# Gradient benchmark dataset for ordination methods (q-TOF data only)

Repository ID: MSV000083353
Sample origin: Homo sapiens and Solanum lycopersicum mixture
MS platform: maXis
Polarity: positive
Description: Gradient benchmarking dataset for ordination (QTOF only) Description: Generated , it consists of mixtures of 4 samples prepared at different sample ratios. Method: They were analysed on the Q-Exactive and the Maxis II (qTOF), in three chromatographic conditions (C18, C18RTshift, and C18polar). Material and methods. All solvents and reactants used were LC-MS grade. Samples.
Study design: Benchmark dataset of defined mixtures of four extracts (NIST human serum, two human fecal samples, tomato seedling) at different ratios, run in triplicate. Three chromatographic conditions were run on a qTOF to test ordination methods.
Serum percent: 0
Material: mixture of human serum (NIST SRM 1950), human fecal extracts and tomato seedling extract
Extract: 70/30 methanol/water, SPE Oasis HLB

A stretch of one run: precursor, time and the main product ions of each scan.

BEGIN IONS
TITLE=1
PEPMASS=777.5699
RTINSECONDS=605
361.2700 3
379.2793 22
380.2846 5
418.3322 2
421.2904 100
422.2958 22
423.2933 3
END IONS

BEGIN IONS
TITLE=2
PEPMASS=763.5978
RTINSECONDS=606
379.2802 100
380.2832 24
381.2863 2
407.3113 53
408.3143 12
409.3140 2
END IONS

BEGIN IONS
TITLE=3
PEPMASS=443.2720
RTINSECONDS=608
95.0483 12
95.0825 11
107.0836 16
109.1025 24
121.1015 12
133.1007 12
135.1140 18
136.0386 34
154.0514 15
165.0918 34
301.2484 17
383.2516 34
384.2534 10
443.2762 100
END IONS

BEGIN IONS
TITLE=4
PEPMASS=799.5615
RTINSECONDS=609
379.2818 28
380.2807 5
383.2573 7
384.2513 3
403.2797 3
407.3117 12
418.3283 35
419.3396 3
440.3205 3
443.2756 100
444.2772 33
445.2847 3
447.3070 38
END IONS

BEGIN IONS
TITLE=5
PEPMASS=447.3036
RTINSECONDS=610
95.0847 3
107.0814 3
109.0957 4
121.0999 9
135.1150 4
136.0399 6
149.0950 36
152.0309 3
165.0910 8
177.1691 3
189.1314 5
387.2879 13
445.2768 6
447.3084 100
END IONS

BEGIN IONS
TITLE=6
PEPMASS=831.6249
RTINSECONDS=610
387.2839 3
407.3116 21
408.3171 5
443.2763 2
444.2818 3
447.3066 100
448.3106 28
449.3139 4
END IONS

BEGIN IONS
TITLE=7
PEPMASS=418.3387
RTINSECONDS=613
136.0486 21
137.0583 88
138.0650 43
150.0665 9
152.0357 11
153.0533 9
163.0742 19
177.0900 100
178.0938 14
189.0029 7
191.1051 25
273.2209 11
400.3304 19
418.3406 13
END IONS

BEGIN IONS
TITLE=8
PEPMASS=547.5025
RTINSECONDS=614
95.0836 55
97.0996 27
109.0993 60
111.1159 26
121.0988 59
123.1164 26
135.1147 68
149.1307 39
151.1447 24
165.1627 24
247.2397 38
265.2521 46
529.4957 100
530.4996 39
END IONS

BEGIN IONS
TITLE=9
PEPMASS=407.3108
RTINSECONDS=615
93.0721 9
95.0849 15
108.0451 16
109.1001 14
110.0577 11
121.0989 15
135.1167 12
136.0377 100
137.0383 9
154.0484 11
339.2193 25
388.2751 14
405.2948 19
407.3056 18
END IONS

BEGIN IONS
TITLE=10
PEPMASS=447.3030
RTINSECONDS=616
107.0832 1
125.0203 2
149.0956 2
151.0744 1
165.0906 3
166.0910 1
175.1096 1
177.0903 1
191.1039 1
205.1241 1
217.1231 1
387.2842 12
388.2887 3
447.3067 100
END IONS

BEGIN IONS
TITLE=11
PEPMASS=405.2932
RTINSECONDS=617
91.0517 7
98.9823 4
108.0434 10
109.1026 6
121.1002 8
136.0381 36
155.0049 6
321.2076 10
339.2214 22
357.2309 4
388.2825 4
389.2867 4
403.2834 10
405.2962 100
END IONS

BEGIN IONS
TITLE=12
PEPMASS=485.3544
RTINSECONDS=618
89.0751 8
109.0976 8
147.1141 7
209.0724 6
228.2288 12
284.2651 6
309.1628 6
340.2214 7
482.3698 11
482.4177 6
483.2376 6
483.3407 100
483.4275 6
485.3566 94
END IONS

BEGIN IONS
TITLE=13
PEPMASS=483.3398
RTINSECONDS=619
114.1214 5
124.9677 5
169.0421 5
183.0289 7
219.0990 5
226.9127 5
280.9297 5
339.1916 6
351.1737 6
352.1536 5
357.2325 5
480.3500 4
481.3607 27
483.3459 100
END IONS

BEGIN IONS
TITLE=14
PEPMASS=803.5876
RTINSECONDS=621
278.2497 4
285.2392 7
301.2511 5
361.2703 12
405.2973 100
406.3003 23
407.3110 4
419.2765 7
421.2919 78
422.2976 21
423.2863 5
423.3093 7
453.1271 3
486.2611 3
END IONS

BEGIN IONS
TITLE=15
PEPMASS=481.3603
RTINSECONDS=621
85.0244 6
104.9522 4
165.0923 4
168.9955 4
181.9284 4
191.0635 4
209.1124 4
228.2354 5
266.9121 5
295.1465 4
351.1943 5
391.1964 4
479.3489 4
481.3657 100
END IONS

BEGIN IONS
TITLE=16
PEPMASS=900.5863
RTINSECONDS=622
309.2567 23
337.2495 24
339.2665 13
355.2624 73
356.2644 19
357.2801 19
508.3036 100
509.3071 31
515.3649 12
517.3748 11
711.5371 16
864.5717 54
865.5788 41
900.5889 11
END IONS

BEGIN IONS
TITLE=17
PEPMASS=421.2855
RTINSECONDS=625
95.0847 65
123.0739 34
133.1006 36
136.0381 100
147.1170 66
150.1346 43
153.0416 37
164.0321 41
179.0675 41
193.0789 38
276.2689 46
295.1462 37
361.2717 59
384.2861 49
END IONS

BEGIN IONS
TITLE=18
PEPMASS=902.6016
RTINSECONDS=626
236.0918 5
309.2574 3
321.2561 4
337.2513 4
339.2678 18
340.2712 4
355.2608 9
357.2770 11
405.2946 4
492.3096 100
493.3151 31
494.3200 6
508.3051 10
864.5756 5
END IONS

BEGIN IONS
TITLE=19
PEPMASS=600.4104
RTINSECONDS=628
163.1094 17
165.0898 58
171.1162 19
181.1192 18
185.1327 18
203.1413 28
208.1445 14
221.1546 100
247.1712 14
287.1993 19
339.2231 16
340.2397 17
352.2351 15
440.2899 20
END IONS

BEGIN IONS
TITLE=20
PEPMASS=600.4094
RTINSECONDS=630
119.0853 12
145.1007 12
165.0910 63
171.1166 13
181.1239 14
185.1299 15
203.1415 28
207.1369 12
221.1526 100
222.1545 17
247.1670 16
287.2008 12
340.2392 19
440.2926 17
END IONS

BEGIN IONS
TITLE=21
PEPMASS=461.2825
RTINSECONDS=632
95.0845 4
107.0854 3
137.0946 5
149.0943 4
164.0829 7
165.0899 100
166.0941 15
177.0924 7
191.1052 8
203.1067 5
205.1214 9
217.1230 3
401.2636 9
461.2875 12
END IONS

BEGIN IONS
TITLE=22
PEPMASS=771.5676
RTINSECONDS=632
133.1022 3
184.0736 15
187.0274 4
196.0700 4
211.0908 3
305.2428 8
357.2825 3
393.2953 100
394.2970 29
399.2093 4
401.2665 48
402.2767 12
403.2408 3
403.2831 10
END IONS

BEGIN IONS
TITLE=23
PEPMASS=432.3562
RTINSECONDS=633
150.0667 15
151.0741 100
152.0774 14
175.0741 3
177.0901 4
189.0928 3
191.1062 25
192.1147 2
205.1234 4
414.3478 47
415.3485 14
END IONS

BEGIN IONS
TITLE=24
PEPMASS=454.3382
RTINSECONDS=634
109.1001 4
121.1012 8
123.0772 4
123.1171 4
137.0593 7
172.0497 29
173.0528 6
174.0639 5
191.1024 5
200.2044 10
213.0850 7
283.2571 7
305.2858 20
454.3406 100
END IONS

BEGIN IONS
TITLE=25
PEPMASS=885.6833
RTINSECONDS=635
454.2566 2
454.3404 100
455.3442 34
456.3464 4
885.6884 10
END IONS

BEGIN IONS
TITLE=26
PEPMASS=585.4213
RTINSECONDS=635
109.0993 100
133.1005 28
135.0807 21
143.0871 19
145.1003 55
147.1153 21
157.1006 23
159.1145 50
171.1154 28
185.1315 25
197.1323 34
209.1320 24
221.1516 38
558.0120 19
END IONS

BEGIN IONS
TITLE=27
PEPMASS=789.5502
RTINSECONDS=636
184.0729 40
185.0752 5
306.2874 2
395.2548 10
397.2769 5
403.2871 6
405.2954 3
407.3146 35
408.3204 4
415.2851 4
416.2803 3
771.5402 6
787.5466 100
789.5601 93
END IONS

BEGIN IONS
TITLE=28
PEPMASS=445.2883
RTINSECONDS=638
107.0820 6
109.0634 8
117.0670 7
121.1025 6
123.0428 7
131.0838 6
143.0800 7
164.0835 6
165.0920 38
189.1597 7
385.2703 25
387.2802 6
426.3445 9
445.2918 100
END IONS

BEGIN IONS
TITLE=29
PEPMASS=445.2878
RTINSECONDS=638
119.0874 5
123.0814 3
133.1011 4
147.1154 4
149.0937 3
159.1139 3
165.0893 13
175.1479 3
203.1071 3
285.2596 2
303.2675 3
385.2711 19
386.2794 5
445.2929 100
END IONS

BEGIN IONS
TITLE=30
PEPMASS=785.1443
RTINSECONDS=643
81.0440 2
184.0728 100
185.0788 4
312.2851 4
322.1497 2
438.2014 3
446.3003 3
464.3119 3
524.5013 27
525.5080 16
526.5053 2
543.3628 3
599.4680 2
785.1469 23
END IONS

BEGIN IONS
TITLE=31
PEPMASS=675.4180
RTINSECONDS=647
125.0975 9
211.0953 9
279.1224 9
292.2771 6
306.2704 5
325.1660 7
407.3136 5
547.3965 5
561.4141 5
615.4055 11
673.4968 10
675.4209 100
END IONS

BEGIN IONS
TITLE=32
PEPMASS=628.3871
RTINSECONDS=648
109.0995 6
153.1280 6
182.0483 100
183.0516 22
194.0499 28
196.0641 11
250.1117 65
251.1105 17
252.1124 6
293.2147 6
560.3214 6
572.3306 10
610.3766 7
628.3895 53
END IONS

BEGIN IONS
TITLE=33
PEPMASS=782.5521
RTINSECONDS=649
109.1024 9
126.0197 11
184.0718 69
201.1609 16
202.1698 8
215.1773 22
312.2889 11
316.1583 11
339.2698 16
464.2809 100
465.2864 21
506.4969 10
524.5046 58
525.5139 9
END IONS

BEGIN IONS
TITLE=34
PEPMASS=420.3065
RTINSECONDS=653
95.0853 3
108.0430 14
109.1003 3
110.0590 8
136.0381 100
137.0415 7
138.0536 4
154.0493 7
234.1126 3
267.2649 3
376.3198 4
402.2995 14
403.3045 3
420.3100 51
END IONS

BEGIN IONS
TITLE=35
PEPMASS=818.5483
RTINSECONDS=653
262.2517 19
280.2636 16
299.2579 100
300.2565 14
360.2304 15
404.3159 8
405.3142 6
422.3271 27
423.3282 5
434.2637 5
640.4704 14
658.4793 22
659.4833 13
818.5507 5
END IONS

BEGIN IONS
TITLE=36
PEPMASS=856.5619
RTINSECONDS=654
262.2528 20
280.2614 17
281.2677 8
337.2745 100
338.2750 17
360.2292 24
404.3213 14
420.3166 11
422.3247 23
423.3262 6
442.2933 7
678.4799 11
696.4960 22
697.5055 11
END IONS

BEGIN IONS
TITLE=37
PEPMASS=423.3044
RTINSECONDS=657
105.0684 5
108.0431 26
110.0559 7
136.0379 100
137.0413 23
154.0477 9
376.3218 5
402.2840 6
403.3052 8
404.3103 6
420.3135 13
421.2320 5
421.3169 38
423.3075 7
END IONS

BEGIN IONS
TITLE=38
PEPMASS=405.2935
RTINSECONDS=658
95.0467 5
98.9848 4
113.0602 9
119.9535 3
123.0490 4
125.0193 6
149.1330 4
171.0656 4
172.1193 3
175.1161 3
323.3008 13
345.2603 4
405.2983 100
END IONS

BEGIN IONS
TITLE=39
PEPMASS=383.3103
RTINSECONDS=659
91.0563 4
95.0485 39
95.0830 5
97.0982 4
109.0651 4
113.0580 100
114.0647 7
121.1020 5
123.0771 4
127.0734 8
133.1010 5
305.2837 50
306.2872 9
323.2843 7
END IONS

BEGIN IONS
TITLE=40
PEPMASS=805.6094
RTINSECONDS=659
148.0014 10
180.1005 27
285.1209 6
301.1543 32
405.2977 100
406.3001 28
423.3069 76
424.3105 18
462.2031 13
486.2671 6
501.3120 9
502.3154 7
584.2567 9
666.3927 6
END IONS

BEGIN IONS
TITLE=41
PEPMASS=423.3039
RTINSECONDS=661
80.0492 4
92.0497 5
96.0908 6
136.0396 33
137.0508 5
145.0997 8
155.0016 5
170.9972 5
203.1812 4
333.2310 4
363.2918 11
402.3022 5
421.3078 5
423.3058 100
END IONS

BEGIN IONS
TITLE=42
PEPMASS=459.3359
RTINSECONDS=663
137.0541 3
144.0795 35
209.0748 4
223.0867 9
224.0951 100
225.1007 25
226.1028 7
237.0994 16
240.2701 4
321.2466 3
349.2294 3
431.3471 5
432.3439 5
459.3343 67
END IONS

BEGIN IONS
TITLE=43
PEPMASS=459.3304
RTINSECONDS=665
144.0791 19
181.0889 5
223.0809 15
224.0950 100
225.0978 16
237.1004 17
238.1074 5
291.0680 7
347.1411 10
375.2476 5
432.3387 6
END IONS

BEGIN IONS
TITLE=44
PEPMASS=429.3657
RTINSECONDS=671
109.0980 3
119.0898 3
121.0600 3
135.0823 3
137.0956 11
151.0758 19
164.0814 5
165.0910 100
166.0949 15
177.0912 3
190.0960 4
191.1055 8
205.1207 7
209.0831 3
END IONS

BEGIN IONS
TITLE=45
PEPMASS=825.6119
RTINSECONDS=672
145.0997 2
255.2115 3
289.2144 2
339.2719 3
357.2794 13
358.2835 4
379.2955 3
395.2934 3
397.3091 100
398.3118 23
399.3139 3
415.3228 3
753.5543 2
753.5917 4
END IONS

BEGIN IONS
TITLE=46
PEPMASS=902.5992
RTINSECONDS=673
215.1793 3
321.2570 3
339.2669 10
340.2697 4
357.2762 9
358.2810 3
490.2967 6
491.2979 3
492.3097 100
493.3143 31
494.3189 5
510.3276 4
866.5901 3
902.6046 3
END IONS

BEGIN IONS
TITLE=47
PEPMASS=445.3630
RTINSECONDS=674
149.0956 7
164.0824 26
165.0902 100
166.0931 11
177.0901 7
187.1113 4
189.0899 7
191.1065 9
203.1053 9
205.1221 21
206.1279 4
231.1376 4
428.3643 38
429.3681 8
END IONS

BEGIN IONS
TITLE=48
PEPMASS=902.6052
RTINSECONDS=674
321.2557 4
339.2672 13
340.2713 4
357.2794 8
358.2809 2
492.3100 100
493.3132 34
494.3178 5
510.3187 5
511.3229 2
848.5818 4
866.5978 3
884.6034 3
902.6124 3
END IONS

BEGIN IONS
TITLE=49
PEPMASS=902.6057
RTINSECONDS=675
236.0908 3
321.2582 4
339.2677 14
340.2725 4
357.2788 8
358.2839 2
492.3103 100
493.3137 32
494.3166 5
510.3193 5
848.5803 3
866.5922 3
884.6073 2
902.6110 2
END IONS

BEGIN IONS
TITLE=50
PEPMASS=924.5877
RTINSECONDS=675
145.1012 1
415.2858 1
450.3377 1
468.3588 2
469.3766 1
479.2337 1
492.3090 2
493.3246 1
532.3028 8
533.3030 2
907.5689 1
922.0125 4
922.5861 1
924.5927 100
END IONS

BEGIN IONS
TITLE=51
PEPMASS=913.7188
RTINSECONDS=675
81.0714 3
177.1077 3
267.1203 3
307.1347 3
360.1564 3
410.3328 3
467.3582 9
468.3576 100
469.3583 39
470.3586 13
517.3048 3
911.5724 3
END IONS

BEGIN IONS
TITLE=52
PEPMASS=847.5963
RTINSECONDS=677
262.2551 7
383.1536 4
455.3116 9
456.3329 4
463.2968 6
468.3553 4
483.2003 4
845.5766 8
847.6038 100
END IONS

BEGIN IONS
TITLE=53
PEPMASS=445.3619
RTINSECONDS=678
137.0950 7
149.0948 10
164.0824 19
165.0901 100
166.0954 10
177.0900 12
179.1058 4
189.0909 6
191.1066 11
203.1068 14
205.1204 10
231.1358 5
428.3618 16
429.3751 5
END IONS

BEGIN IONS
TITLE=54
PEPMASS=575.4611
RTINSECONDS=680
95.0836 29
105.0690 15
107.0849 25
109.1000 22
121.1003 20
133.1022 15
147.1166 24
159.1157 16
161.1304 26
165.1263 28
263.2364 26
277.2152 100
278.2180 18
295.2262 47
END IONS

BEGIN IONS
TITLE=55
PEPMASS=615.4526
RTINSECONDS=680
118.0887 3
149.0514 2
237.1146 2
299.1954 2
317.2109 6
318.2146 3
333.1706 2
335.1719 3
335.2183 39
336.2269 5
337.2331 2
597.4354 2
613.4479 3
615.4590 100
END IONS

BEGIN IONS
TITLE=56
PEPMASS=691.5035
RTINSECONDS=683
123.0410 2
123.1158 3
175.1478 4
323.2216 2
353.2290 16
354.2315 3
355.2667 6
391.2462 3
395.2571 3
409.2552 36
410.2602 12
689.3818 3
689.4973 17
691.5090 100
END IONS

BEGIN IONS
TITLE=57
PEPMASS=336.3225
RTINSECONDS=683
95.0856 6
98.0606 12
135.1122 8
135.1581 5
140.1062 12
154.1214 10
168.1393 14
218.8637 6
224.2028 8
280.2625 5
336.3249 100
END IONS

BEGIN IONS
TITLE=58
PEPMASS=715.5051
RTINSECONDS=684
271.0946 3
333.2423 9
340.1629 6
357.2295 4
367.3180 11
368.3217 10
375.2508 13
417.2607 10
433.2587 4
435.2715 100
436.2734 19
713.4962 8
713.5370 10
715.5128 69
END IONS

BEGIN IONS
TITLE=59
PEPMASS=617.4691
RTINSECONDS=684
199.0219 13
331.9503 9
335.2220 30
336.2226 8
337.2337 15
339.2459 11
393.9691 6
455.9919 11
475.9923 8
477.9886 14
540.0078 36
558.0193 14
615.4604 53
617.4761 100
END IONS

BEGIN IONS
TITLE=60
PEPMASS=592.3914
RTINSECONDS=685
151.0744 64
152.0744 12
191.1065 21
217.0896 13
239.0944 21
285.0092 27
299.0639 14
311.2197 17
339.2560 10
344.9764 14
355.0697 31
356.0708 13
416.3622 100
417.3698 25
END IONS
